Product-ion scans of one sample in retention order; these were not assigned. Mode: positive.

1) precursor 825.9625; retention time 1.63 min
mz_array: [257.958, 278.148, 465.974, 528.962, 541.862, 550.438, 577.381, 671.755, 693.935, 737.325, 739.196, 783.899, 821.997, 823.035, 825.967]
intensity_array: [10, 10, 7, 9, 8, 8, 13, 8, 7, 10, 9, 9, 7, 5, 100]

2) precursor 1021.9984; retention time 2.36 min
mz_array: [101.005, 267.136, 296.749, 334.201, 390.319, 442.494, 595.790, 785.997, 902.000, 940.668, 942.653, 943.995, 944.992, 945.046, 945.319, 945.990, 951.995]
intensity_array: [5, 9, 7, 8, 6, 7, 8, 7, 7, 6, 9, 100, 26, 17, 10, 7, 7]

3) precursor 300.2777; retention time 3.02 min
mz_array: [105.072, 140.145, 177.092, 206.071, 209.154, 219.103, 220.929, 221.113, 222.149, 225.040, 238.148, 240.087, 260.098, 263.726, 264.233, 274.057, 298.180, 300.277]
intensity_array: [2, 6, 2, 2, 3, 4, 2, 5, 2, 2, 2, 2, 2, 3, 3, 2, 2, 100]

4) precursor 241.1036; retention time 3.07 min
mz_array: [120.983, 135.083, 139.009, 141.053, 154.982, 155.002, 157.004, 162.975, 165.016, 165.041, 180.982, 181.991, 190.071, 197.187, 199.000, 223.134, 239.122, 241.104]
intensity_array: [6, 6, 7, 6, 5, 6, 6, 24, 6, 7, 16, 6, 6, 6, 9, 6, 9, 100]

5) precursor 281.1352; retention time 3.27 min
mz_array: [123.112, 134.067, 149.024, 165.062, 183.118, 191.100, 194.985, 197.976, 201.113, 205.128, 223.091, 236.165, 243.057, 260.124, 277.206, 279.114, 279.187, 281.135]
intensity_array: [10, 11, 11, 10, 10, 10, 10, 10, 12, 15, 10, 12, 11, 10, 10, 16, 12, 100]

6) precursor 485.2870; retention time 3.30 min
mz_array: [121.031, 169.914, 185.135, 189.113, 196.062, 209.130, 221.087, 255.127, 277.856, 292.145, 319.247, 408.209, 409.211, 413.267, 448.301, 466.320, 470.285, 483.262]
intensity_array: [69, 58, 68, 60, 57, 56, 61, 57, 60, 61, 57, 56, 58, 86, 81, 65, 100, 58]

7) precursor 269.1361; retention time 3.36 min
mz_array: [113.059, 121.104, 141.056, 143.062, 168.142, 171.019, 178.060, 191.102, 193.155, 195.113, 197.120, 201.062, 206.040, 233.152, 236.943, 251.205, 267.156, 269.135]
intensity_array: [6, 7, 6, 7, 6, 7, 7, 9, 8, 6, 7, 6, 7, 12, 7, 12, 34, 100]

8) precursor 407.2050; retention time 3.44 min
mz_array: [119.089, 137.056, 162.974, 188.082, 195.135, 212.089, 214.118, 215.122, 232.130, 235.126, 288.121, 319.108, 338.387, 360.889, 361.151, 365.098, 377.268, 407.202]
intensity_array: [7, 9, 7, 7, 7, 9, 100, 22, 13, 7, 9, 9, 9, 7, 8, 7, 8, 13]

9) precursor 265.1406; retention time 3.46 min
mz_array: [107.051, 119.084, 135.050, 149.100, 150.957, 165.110, 179.151, 181.004, 185.013, 193.067, 193.119, 202.176, 219.100, 242.102, 250.186, 263.128, 263.165, 265.141]
intensity_array: [3, 3, 3, 5, 3, 3, 3, 3, 3, 3, 3, 3, 4, 3, 4, 7, 6, 100]

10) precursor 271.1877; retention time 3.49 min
mz_array: [115.059, 117.072, 118.995, 119.050, 135.101, 161.029, 166.135, 171.131, 187.071, 192.137, 193.143, 194.982, 206.904, 212.008, 220.191, 250.123, 252.727, 271.188]
intensity_array: [7, 6, 7, 6, 8, 6, 6, 6, 6, 43, 17, 6, 6, 7, 8, 7, 6, 100]

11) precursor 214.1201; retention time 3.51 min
mz_array: [101.000, 115.904, 125.986, 134.953, 135.047, 145.100, 151.009, 158.095, 161.049, 169.013, 173.970, 182.077, 195.931, 198.054, 201.093, 214.119]
intensity_array: [6, 5, 5, 7, 5, 5, 5, 5, 7, 5, 6, 9, 5, 5, 8, 100]

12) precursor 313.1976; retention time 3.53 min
mz_array: [111.081, 135.052, 155.146, 177.029, 187.087, 203.103, 214.118, 219.079, 221.113, 228.066, 233.068, 259.184, 273.096, 284.914, 293.222, 297.789, 308.171, 313.198]
intensity_array: [11, 15, 11, 10, 11, 15, 28, 11, 16, 10, 12, 12, 11, 10, 11, 14, 14, 100]

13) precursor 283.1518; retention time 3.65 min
mz_array: [109.101, 135.122, 147.085, 161.992, 162.969, 187.121, 193.116, 203.054, 203.103, 213.096, 214.117, 223.095, 225.008, 235.129, 252.736, 257.984, 281.134, 283.151]
intensity_array: [7, 9, 7, 8, 8, 7, 9, 7, 36, 7, 7, 7, 7, 7, 7, 7, 20, 100]

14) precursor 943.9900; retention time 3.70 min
mz_array: [262.156, 355.176, 385.137, 389.210, 423.068, 461.222, 564.266, 585.140, 684.031, 708.928, 749.317, 764.418, 791.765, 867.006, 879.876, 884.232, 894.768, 943.991]
intensity_array: [8, 8, 9, 11, 8, 8, 9, 8, 8, 8, 9, 9, 11, 11, 8, 8, 9, 100]

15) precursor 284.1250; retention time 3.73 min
mz_array: [111.078, 111.118, 143.091, 144.056, 155.066, 191.152, 205.123, 207.041, 209.120, 217.083, 218.161, 230.081, 237.178, 240.917, 241.028, 249.230, 251.201, 284.125]
intensity_array: [6, 8, 12, 6, 7, 9, 8, 6, 6, 8, 8, 7, 6, 6, 6, 10, 6, 100]

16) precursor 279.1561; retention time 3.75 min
mz_array: [98.055, 126.971, 133.061, 147.121, 158.976, 177.087, 193.119, 201.082, 202.036, 202.969, 203.102, 206.134, 220.008, 234.905, 257.045, 277.168, 277.219, 279.156]
intensity_array: [6, 8, 9, 7, 8, 6, 16, 11, 8, 7, 11, 8, 9, 7, 6, 13, 8, 100]

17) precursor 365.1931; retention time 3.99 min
mz_array: [135.042, 135.077, 145.064, 154.059, 165.052, 166.055, 179.064, 205.084, 206.086, 207.096, 219.099, 220.099, 239.080, 247.131, 277.104, 287.125, 331.190, 365.192]
intensity_array: [11, 14, 12, 9, 100, 12, 10, 11, 15, 9, 26, 8, 9, 28, 19, 9, 22, 16]

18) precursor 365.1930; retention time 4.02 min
mz_array: [121.064, 135.041, 138.027, 154.059, 163.077, 164.081, 165.052, 206.129, 207.098, 219.098, 220.102, 221.115, 235.111, 247.130, 260.137, 277.101, 331.186, 365.194]
intensity_array: [13, 11, 8, 8, 11, 14, 100, 11, 20, 87, 9, 13, 8, 34, 8, 15, 23, 35]

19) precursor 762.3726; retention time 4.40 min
mz_array: [137.817, 222.967, 251.043, 263.130, 273.135, 282.119, 311.253, 335.147, 379.207, 422.192, 437.076, 437.192, 438.187, 439.195, 446.863, 534.782, 619.361, 679.028]
intensity_array: [5, 6, 7, 6, 7, 5, 6, 6, 7, 6, 5, 100, 19, 14, 6, 7, 7, 6]

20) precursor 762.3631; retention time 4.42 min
mz_array: [167.109, 193.075, 273.142, 348.166, 349.229, 437.190, 438.197, 438.292, 439.199, 440.215, 453.192, 467.110, 527.589, 539.510, 617.960, 644.274, 647.010, 675.759]
intensity_array: [7, 7, 7, 8, 8, 100, 33, 10, 7, 11, 7, 8, 8, 9, 7, 8, 7, 7]

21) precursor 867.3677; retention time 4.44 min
mz_array: [121.108, 195.093, 207.093, 226.955, 237.077, 317.039, 391.204, 420.073, 432.321, 437.198, 453.167, 453.311, 454.167, 455.166, 455.309, 595.736, 655.243, 789.561]
intensity_array: [6, 5, 5, 6, 5, 8, 5, 6, 6, 6, 100, 5, 13, 34, 8, 6, 6, 7]

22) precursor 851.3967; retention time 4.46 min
mz_array: [161.105, 257.004, 288.914, 319.941, 333.110, 430.514, 435.223, 436.220, 437.194, 437.464, 438.196, 439.196, 529.786, 665.960, 673.800, 675.984, 807.997, 809.022]
intensity_array: [4, 3, 4, 4, 3, 4, 3, 3, 100, 3, 29, 10, 3, 4, 4, 5, 22, 8]

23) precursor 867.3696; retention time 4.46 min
mz_array: [85.115, 206.126, 207.058, 260.956, 314.125, 317.333, 437.185, 443.189, 453.166, 453.230, 454.170, 455.165, 457.190, 615.233, 690.177, 701.486, 785.076, 796.253]
intensity_array: [6, 6, 5, 6, 5, 8, 8, 6, 100, 11, 25, 24, 6, 6, 6, 5, 5, 5]

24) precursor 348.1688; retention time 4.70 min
mz_array: [105.072, 140.916, 149.103, 164.083, 171.113, 175.109, 179.964, 205.093, 215.088, 219.159, 221.075, 261.113, 272.877, 317.216, 329.117, 333.201, 346.152, 348.171]
intensity_array: [4, 4, 5, 5, 4, 5, 5, 5, 4, 4, 6, 4, 4, 4, 6, 8, 25, 100]

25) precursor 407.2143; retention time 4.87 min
mz_array: [215.101, 216.102, 217.107, 233.131, 235.121, 236.061, 236.104, 273.142, 287.092, 293.347, 299.150, 339.252, 351.651, 383.239, 384.115, 401.251, 402.244, 407.215]
intensity_array: [100, 13, 8, 11, 7, 11, 7, 7, 11, 7, 8, 8, 7, 12, 9, 17, 7, 17]

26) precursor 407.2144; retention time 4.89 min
mz_array: [153.129, 173.068, 215.102, 216.105, 231.118, 233.116, 249.126, 323.067, 331.150, 337.184, 361.153, 365.229, 382.174, 401.249, 402.250, 404.246, 405.259, 407.211]
intensity_array: [7, 3, 100, 15, 4, 3, 3, 3, 6, 5, 3, 5, 3, 16, 4, 4, 4, 15]

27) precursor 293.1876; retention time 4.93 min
mz_array: [118.067, 133.105, 158.969, 198.157, 209.086, 215.102, 216.104, 227.092, 233.156, 245.102, 254.136, 263.112, 269.088, 272.141, 274.218, 275.203, 291.112, 291.194]
intensity_array: [7, 15, 8, 8, 12, 100, 16, 19, 8, 52, 10, 27, 9, 8, 8, 8, 13, 18]

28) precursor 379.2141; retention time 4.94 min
mz_array: [171.138, 172.141, 208.117, 209.083, 227.094, 232.136, 245.107, 263.113, 284.183, 288.148, 293.688, 294.190, 311.156, 326.129, 357.253, 360.749, 377.174, 379.215]
intensity_array: [100, 11, 8, 24, 26, 7, 21, 12, 39, 7, 11, 7, 9, 8, 9, 7, 11, 39]

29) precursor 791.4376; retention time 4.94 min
mz_array: [173.016, 215.102, 216.108, 331.188, 337.174, 375.222, 407.214, 428.411, 437.187, 438.229, 444.317, 446.182, 465.210, 599.327, 600.328, 601.336, 724.282, 791.435]
intensity_array: [7, 100, 18, 9, 6, 6, 17, 6, 6, 6, 6, 6, 6, 74, 13, 12, 6, 8]

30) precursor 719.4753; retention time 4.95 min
mz_array: [209.084, 227.095, 228.102, 245.105, 263.118, 337.179, 375.210, 379.215, 380.217, 397.226, 398.230, 399.234, 415.235, 416.236, 549.343, 550.350, 551.355, 567.355]
intensity_array: [76, 86, 10, 52, 48, 10, 9, 51, 12, 100, 30, 9, 45, 25, 66, 25, 10, 45]

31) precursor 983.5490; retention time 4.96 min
mz_array: [92.075, 116.106, 215.101, 231.075, 271.212, 345.057, 376.202, 407.214, 434.114, 589.268, 595.319, 599.327, 600.325, 661.314, 791.453, 886.305, 933.118, 983.554]
intensity_array: [6, 6, 100, 7, 6, 6, 8, 12, 7, 8, 6, 40, 22, 6, 6, 6, 7, 32]

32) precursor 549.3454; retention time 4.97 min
mz_array: [165.092, 209.084, 210.084, 227.096, 245.106, 263.118, 264.116, 379.215, 380.217, 381.222, 383.208, 397.225, 398.230, 399.226, 415.236, 416.236, 463.168, 526.988]
intensity_array: [7, 36, 7, 23, 25, 12, 7, 74, 12, 7, 8, 100, 42, 17, 79, 21, 8, 7]

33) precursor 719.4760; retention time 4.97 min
mz_array: [209.084, 210.087, 211.088, 227.096, 228.098, 245.105, 263.115, 337.171, 379.214, 380.217, 397.225, 398.225, 415.237, 416.237, 549.347, 550.343, 567.354, 568.359]
intensity_array: [100, 6, 7, 95, 7, 62, 23, 6, 50, 23, 81, 21, 41, 23, 61, 19, 33, 10]

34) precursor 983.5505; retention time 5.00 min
mz_array: [215.101, 337.187, 354.171, 407.220, 465.193, 485.149, 505.252, 547.304, 597.325, 599.330, 600.325, 623.270, 624.309, 628.199, 681.349, 687.398, 979.595, 983.550]
intensity_array: [100, 7, 7, 18, 8, 7, 7, 7, 8, 12, 20, 7, 8, 7, 7, 9, 9, 23]

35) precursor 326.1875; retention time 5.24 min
mz_array: [95.053, 111.106, 173.131, 183.094, 190.162, 209.111, 224.116, 225.110, 226.135, 227.118, 227.141, 228.132, 229.123, 244.144, 245.145, 246.139, 311.145, 326.188]
intensity_array: [11, 11, 16, 17, 24, 14, 18, 13, 100, 36, 18, 21, 16, 43, 14, 33, 11, 47]

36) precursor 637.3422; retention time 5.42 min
mz_array: [164.080, 173.095, 177.087, 201.077, 204.115, 205.082, 245.113, 313.180, 329.069, 329.126, 329.153, 330.074, 331.072, 331.187, 332.192, 347.153, 353.176, 471.257]
intensity_array: [9, 12, 7, 6, 6, 9, 33, 26, 44, 7, 7, 9, 32, 100, 23, 7, 8, 6]

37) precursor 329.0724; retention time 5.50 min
mz_array: [135.042, 153.051, 165.052, 166.058, 195.140, 196.140, 203.098, 205.082, 206.085, 213.124, 244.142, 245.114, 246.114, 249.145, 313.178, 314.174, 327.221, 329.072]
intensity_array: [9, 8, 41, 5, 5, 4, 5, 29, 4, 9, 6, 7, 4, 30, 6, 5, 4, 100]

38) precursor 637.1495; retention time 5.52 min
mz_array: [115.115, 135.043, 153.049, 165.052, 205.084, 214.123, 245.112, 249.146, 250.151, 313.175, 329.071, 329.145, 330.077, 331.069, 331.186, 332.074, 332.193, 347.152]
intensity_array: [4, 6, 4, 14, 7, 5, 7, 7, 7, 10, 100, 6, 18, 98, 64, 12, 10, 6]

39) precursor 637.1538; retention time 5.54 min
mz_array: [153.051, 165.053, 166.057, 205.080, 211.151, 212.116, 213.129, 249.145, 285.145, 313.175, 329.072, 330.075, 331.071, 331.187, 332.072, 332.191, 333.191, 353.170]
intensity_array: [12, 27, 7, 9, 4, 7, 6, 13, 7, 9, 91, 15, 93, 100, 11, 15, 5, 10]

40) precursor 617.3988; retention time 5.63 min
mz_array: [149.095, 164.082, 172.041, 205.207, 245.115, 250.145, 257.110, 286.189, 307.182, 309.205, 310.208, 313.175, 314.174, 329.169, 331.187, 332.186, 333.209, 433.315]
intensity_array: [10, 7, 8, 8, 11, 7, 10, 7, 8, 45, 16, 15, 10, 11, 100, 30, 11, 8]

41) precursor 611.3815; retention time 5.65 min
mz_array: [211.065, 229.076, 235.126, 239.096, 247.088, 257.104, 275.110, 307.158, 309.199, 325.168, 326.168, 329.167, 341.196, 343.182, 344.182, 348.204, 383.174, 576.353]
intensity_array: [42, 24, 15, 13, 26, 26, 14, 55, 61, 100, 14, 14, 15, 25, 15, 13, 12, 13]

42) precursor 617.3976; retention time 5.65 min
mz_array: [131.008, 145.024, 165.051, 188.078, 205.079, 217.079, 225.169, 245.114, 257.114, 309.203, 310.203, 311.211, 313.171, 331.186, 332.192, 333.202, 469.268, 615.348]
intensity_array: [9, 10, 9, 8, 7, 8, 6, 17, 11, 34, 11, 8, 19, 100, 17, 12, 7, 7]

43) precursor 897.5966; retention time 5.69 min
mz_array: [181.051, 211.063, 225.075, 229.074, 230.078, 247.082, 307.158, 309.165, 325.167, 331.183, 343.179, 344.181, 383.171, 479.270, 480.286, 575.360, 611.386, 612.389]
intensity_array: [13, 56, 19, 54, 13, 22, 60, 12, 100, 30, 62, 15, 27, 53, 12, 15, 83, 55]

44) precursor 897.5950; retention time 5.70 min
mz_array: [211.063, 229.074, 230.081, 247.085, 307.158, 308.162, 313.172, 325.169, 326.168, 331.183, 343.178, 383.174, 479.265, 611.380, 612.386, 613.398, 615.372, 617.397]
intensity_array: [90, 70, 11, 28, 76, 13, 13, 95, 26, 27, 54, 35, 33, 100, 37, 19, 11, 16]

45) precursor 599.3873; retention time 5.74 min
mz_array: [149.092, 166.093, 207.098, 208.100, 209.100, 211.067, 221.113, 291.192, 292.196, 295.198, 307.162, 309.203, 310.206, 311.209, 313.176, 317.206, 331.195, 517.148]
intensity_array: [17, 5, 14, 8, 3, 4, 5, 20, 5, 3, 3, 100, 84, 20, 18, 6, 4, 4]

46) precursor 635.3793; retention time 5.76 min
mz_array: [153.028, 211.064, 229.075, 230.083, 247.082, 249.149, 250.224, 287.165, 325.162, 329.071, 330.074, 331.070, 331.187, 332.070, 333.202, 348.163, 353.168, 633.443]
intensity_array: [9, 10, 18, 8, 7, 8, 7, 11, 7, 100, 14, 74, 22, 12, 22, 7, 9, 8]

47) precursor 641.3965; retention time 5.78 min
mz_array: [207.096, 229.078, 249.149, 287.164, 313.171, 315.191, 316.195, 329.077, 330.073, 331.071, 331.187, 332.072, 333.204, 334.203, 352.174, 355.187, 356.188, 639.391]
intensity_array: [15, 24, 7, 28, 8, 20, 9, 8, 11, 42, 28, 16, 100, 21, 9, 20, 12, 9]

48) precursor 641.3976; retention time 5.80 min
mz_array: [207.098, 229.084, 230.090, 287.161, 309.204, 311.158, 313.177, 315.191, 331.068, 331.184, 332.187, 333.202, 334.209, 335.200, 355.187, 357.200, 358.200, 359.217]
intensity_array: [15, 19, 10, 19, 10, 9, 12, 21, 12, 39, 11, 100, 21, 9, 43, 28, 9, 15]

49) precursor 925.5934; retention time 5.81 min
mz_array: [229.078, 313.181, 325.169, 331.187, 337.177, 343.180, 349.169, 353.164, 355.188, 357.144, 565.963, 639.380, 641.393, 677.975, 789.989, 922.011, 923.013, 924.013]
intensity_array: [11, 4, 4, 7, 5, 3, 5, 7, 4, 4, 3, 15, 7, 4, 6, 100, 31, 11]

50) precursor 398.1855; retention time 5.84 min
mz_array: [124.965, 193.122, 208.135, 217.087, 229.074, 235.136, 249.164, 268.025, 300.705, 331.189, 359.220, 361.235, 381.132, 383.214, 395.195, 396.173, 396.201, 398.186]
intensity_array: [2, 2, 3, 2, 2, 2, 2, 2, 2, 6, 3, 7, 2, 5, 3, 5, 3, 100]

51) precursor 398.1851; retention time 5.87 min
mz_array: [208.114, 217.082, 244.097, 274.151, 275.192, 303.158, 313.135, 315.151, 331.186, 342.069, 359.214, 360.218, 361.231, 362.237, 380.317, 383.220, 396.171, 398.186]
intensity_array: [3, 3, 3, 7, 3, 5, 3, 3, 4, 3, 3, 4, 4, 4, 4, 4, 4, 100]

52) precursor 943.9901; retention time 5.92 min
mz_array: [179.034, 189.036, 211.021, 252.044, 294.033, 337.118, 337.182, 349.171, 355.157, 371.155, 378.158, 423.117, 517.281, 553.323, 700.148, 869.480, 883.841, 943.994]
intensity_array: [10, 9, 9, 9, 9, 9, 9, 9, 11, 9, 9, 9, 12, 10, 9, 9, 9, 100]

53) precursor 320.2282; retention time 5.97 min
mz_array: [51.905, 120.092, 129.065, 157.103, 172.007, 183.118, 197.117, 198.946, 222.159, 233.083, 258.157, 271.149, 273.135, 300.201, 301.217, 317.220, 318.236, 320.227]
intensity_array: [32, 36, 28, 32, 26, 27, 26, 26, 28, 26, 26, 31, 26, 48, 40, 29, 63, 100]

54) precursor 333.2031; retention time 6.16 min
mz_array: [145.099, 153.052, 165.052, 166.055, 175.107, 204.108, 205.082, 206.090, 215.142, 219.100, 245.116, 275.196, 292.229, 313.173, 315.192, 331.070, 331.160, 333.203]
intensity_array: [11, 37, 100, 16, 11, 12, 42, 12, 36, 18, 12, 11, 36, 13, 28, 24, 13, 92]

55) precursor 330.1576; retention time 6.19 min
mz_array: [133.097, 140.109, 149.100, 157.113, 164.924, 165.052, 167.083, 172.992, 175.103, 180.154, 214.129, 229.073, 245.106, 268.103, 284.158, 293.143, 328.207, 330.159]
intensity_array: [9, 8, 8, 8, 8, 100, 10, 8, 8, 9, 8, 12, 10, 8, 8, 10, 9, 29]

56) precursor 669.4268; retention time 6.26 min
mz_array: [135.076, 151.035, 206.126, 207.135, 227.097, 228.111, 235.135, 238.114, 245.115, 330.158, 335.220, 336.221, 339.189, 341.216, 357.202, 358.204, 359.219, 369.193]
intensity_array: [22, 10, 28, 11, 10, 21, 10, 12, 18, 10, 85, 21, 16, 11, 100, 35, 79, 15]

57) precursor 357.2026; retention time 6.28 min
mz_array: [131.011, 139.034, 151.037, 159.121, 175.112, 227.099, 228.110, 231.138, 243.082, 245.109, 253.154, 269.110, 270.157, 313.176, 317.203, 339.190, 355.277, 357.201]
intensity_array: [12, 25, 100, 13, 13, 31, 86, 12, 13, 22, 34, 14, 14, 25, 12, 25, 17, 97]

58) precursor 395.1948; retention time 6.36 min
mz_array: [169.067, 207.098, 237.107, 247.127, 269.106, 275.165, 318.208, 333.168, 334.175, 341.211, 357.203, 358.214, 359.219, 360.220, 361.231, 393.181, 393.229, 395.192]
intensity_array: [6, 16, 7, 19, 7, 12, 8, 7, 7, 7, 17, 11, 100, 24, 8, 37, 9, 89]

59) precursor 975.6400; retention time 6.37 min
mz_array: [211.063, 223.066, 229.075, 241.074, 247.082, 259.084, 333.175, 334.179, 351.183, 352.190, 357.203, 369.191, 395.176, 505.281, 645.401, 663.409, 664.423, 669.431]
intensity_array: [22, 23, 52, 30, 16, 16, 61, 24, 100, 27, 24, 38, 23, 25, 16, 37, 19, 29]

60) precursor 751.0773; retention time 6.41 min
mz_array: [161.098, 211.151, 221.161, 261.161, 363.246, 377.178, 397.194, 417.218, 421.201, 481.215, 609.129, 669.154, 670.163, 711.950, 713.392, 749.074, 749.422, 751.079]
intensity_array: [13, 11, 11, 13, 14, 16, 25, 13, 14, 16, 15, 74, 17, 18, 12, 77, 12, 100]

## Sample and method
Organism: Cyanobacteria
Instrument: maXis
Preparation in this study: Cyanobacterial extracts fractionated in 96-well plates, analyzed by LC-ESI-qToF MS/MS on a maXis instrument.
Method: LC-ESI-qToF MS/MS, maXis
Project: Cyanobacteria
